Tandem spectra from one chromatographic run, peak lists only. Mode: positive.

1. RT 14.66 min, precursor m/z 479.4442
mz,intensity
195.0508,12
197.0983,100
427.3411,12
433.1996,19
434.2752,13
445.2311,17
459.5486,14
460.3619,35
461.3800,14
462.2583,17

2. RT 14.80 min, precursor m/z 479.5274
mz,intensity
197.0894,100
349.0447,54
350.0845,37
391.2854,30
418.1389,49
433.2892,39
435.1913,41
451.3895,38
462.3813,42
463.3767,53

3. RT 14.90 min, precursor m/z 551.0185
mz,intensity
280.2080,12
296.3282,5
298.3311,100
326.2889,9
491.2858,5
505.3369,6
531.4990,5
533.2489,7
534.2692,8
535.3627,23

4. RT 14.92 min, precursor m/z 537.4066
mz,intensity
197.1078,11
213.0765,11
255.1176,100
256.1167,16
490.2816,3
491.3709,8
492.2798,3
502.4945,13
520.4382,17
521.5736,5

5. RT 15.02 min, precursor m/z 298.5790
mz,intensity
163.0219,97
167.0207,26
184.0842,31
199.8961,22
252.8170,82
254.2718,100
256.2712,66
261.1782,90
279.1468,88
282.2719,60

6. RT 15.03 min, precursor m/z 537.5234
mz,intensity
197.0656,2
255.1459,23
256.1440,5
497.2645,4
500.4547,3
502.4941,3
518.4833,100
519.4939,33
520.5042,12
521.5022,4

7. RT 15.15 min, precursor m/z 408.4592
mz,intensity
226.1119,26
240.1272,21
268.1476,23
350.2639,100
351.2984,28
364.2860,37
366.2844,82
367.2917,16
380.2888,25
390.2575,29

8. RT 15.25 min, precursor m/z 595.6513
mz,intensity
213.0586,3
255.1162,19
271.0814,16
313.1819,100
314.2080,11
315.1462,2
331.0530,2
509.1453,3
577.0892,2

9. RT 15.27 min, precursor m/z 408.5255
mz,intensity
226.0492,39
268.2274,29
350.2397,100
351.2466,30
363.2399,85
364.2888,73
366.2980,100
380.2858,46
390.3468,73
391.2954,51

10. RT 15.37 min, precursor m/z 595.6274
mz,intensity
213.1350,3
255.0992,27
256.1036,3
271.0806,17
313.1685,100
314.1931,14
317.1524,21
318.2448,4
537.3276,3
577.2007,6

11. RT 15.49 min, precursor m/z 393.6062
mz,intensity
199.0970,11
211.1084,9
251.1427,7
267.1373,18
268.1309,100
269.1428,37
270.1362,5
283.2196,5
309.1649,5
335.2083,17

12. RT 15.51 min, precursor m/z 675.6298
mz,intensity
263.0656,11
285.0379,6
335.1165,11
419.1388,74
420.0841,12
541.2924,100
542.2721,22
542.4296,7
543.3066,6
657.2988,14

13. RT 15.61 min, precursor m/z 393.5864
mz,intensity
199.1151,11
211.1505,4
251.1913,6
267.1124,22
268.1404,100
269.1318,37
270.1404,6
291.1234,5
335.2512,14
375.2872,6

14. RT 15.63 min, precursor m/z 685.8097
mz,intensity
419.1471,38
429.1463,32
447.4594,34
545.5533,46
647.2412,31
650.3344,46
668.2734,33
682.7104,33
683.3256,100
683.5600,69

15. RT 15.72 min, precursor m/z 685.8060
mz,intensity
413.2718,40
429.0964,64
429.3477,46
435.0844,50
517.1161,100
549.4594,65
599.2067,48
630.8973,57
654.9937,60
667.4907,74

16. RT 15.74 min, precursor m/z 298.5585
mz,intensity
111.0815,53
170.0217,34
171.0215,34
185.1781,27
253.1120,100
254.1172,83
256.1813,68
263.2403,46
268.3025,86
278.7407,71

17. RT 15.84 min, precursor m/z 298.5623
mz,intensity
215.9568,9
239.2090,22
240.1468,14
243.0843,41
253.2698,11
261.1268,27
264.0211,15
268.2502,100
270.1779,64
279.9907,14

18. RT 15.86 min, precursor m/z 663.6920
mz,intensity
495.2644,27
496.2579,20
497.2986,3
543.3281,3
550.5240,3
551.2665,82
552.2332,35
553.2350,3
607.3069,100
608.3365,31

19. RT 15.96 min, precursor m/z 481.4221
mz,intensity
325.2288,15
326.2435,4
355.1944,100
356.1675,23
357.2402,3
453.1738,3
465.3055,6

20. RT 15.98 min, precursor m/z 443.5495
mz,intensity
261.0264,51
271.0878,52
306.8245,78
325.1957,65
385.2157,69
399.2162,100
424.2348,73
425.2946,73
426.3283,64
427.3568,55

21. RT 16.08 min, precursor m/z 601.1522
mz,intensity
317.1708,3
318.1636,3
319.2002,4
332.2297,3
349.1551,31
350.1605,6
403.0967,2
572.4355,3
582.4604,3
599.2599,100

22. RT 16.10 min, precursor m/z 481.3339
mz,intensity
227.0213,12
239.1171,14
283.1075,50
325.1655,17
349.1331,16
355.2068,100
356.2010,19
435.3057,25
463.3596,13
465.3079,67

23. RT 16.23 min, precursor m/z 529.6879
mz,intensity
331.1229,10
349.1590,11
354.8706,9
359.1489,13
473.4003,12
493.3681,47
494.3301,22
511.4470,47
512.4753,100
513.4453,40

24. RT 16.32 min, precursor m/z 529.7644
mz,intensity
280.2104,15
315.1095,15
338.3081,20
349.1041,25
473.3620,25
483.2063,15
510.4875,20
511.3538,44
512.4420,100
513.3225,30

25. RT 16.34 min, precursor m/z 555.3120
mz,intensity
310.2734,16
313.1296,12
326.1995,9
371.2078,20
461.3091,22
519.3884,100
520.3779,25
536.4218,59
537.3987,28
539.2421,10

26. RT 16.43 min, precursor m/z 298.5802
mz,intensity
149.1470,43
162.0849,100
194.9473,3
251.1157,35
253.1783,28
268.3256,27
280.1776,36

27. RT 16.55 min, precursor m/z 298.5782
mz,intensity
168.9275,60
219.2704,32
244.1607,47
251.9273,24
252.7853,90
255.1781,35
262.9905,100
268.3027,54
270.3340,34
282.1780,40

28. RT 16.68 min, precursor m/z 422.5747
mz,intensity
134.1273,41
148.0513,15
195.0957,8
296.1904,8
322.1419,11
336.2242,100
337.2313,37
338.2527,12
350.3185,8
377.2504,9

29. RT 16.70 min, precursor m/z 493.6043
mz,intensity
241.1696,23
243.1618,29
261.2111,59
277.2067,100
278.1890,27
279.1824,22
295.1980,82
296.1842,25
381.1374,25
475.3827,86

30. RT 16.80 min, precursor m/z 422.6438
mz,intensity
134.1075,14
135.1041,4
148.1154,12
322.2492,10
336.2548,100
337.2308,31
338.2521,4
350.2941,11
351.2285,7
377.2421,5

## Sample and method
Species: Fungi
Acquired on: amaZon X
Preparation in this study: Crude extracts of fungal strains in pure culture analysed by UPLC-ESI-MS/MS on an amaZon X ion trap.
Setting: root endosphere isolate
Method: UPLC-ESI-MS/MS, amaZon X
Material: crude extract of pure fungal culture
Title: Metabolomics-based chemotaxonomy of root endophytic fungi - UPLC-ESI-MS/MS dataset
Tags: Endophytes, Fungi
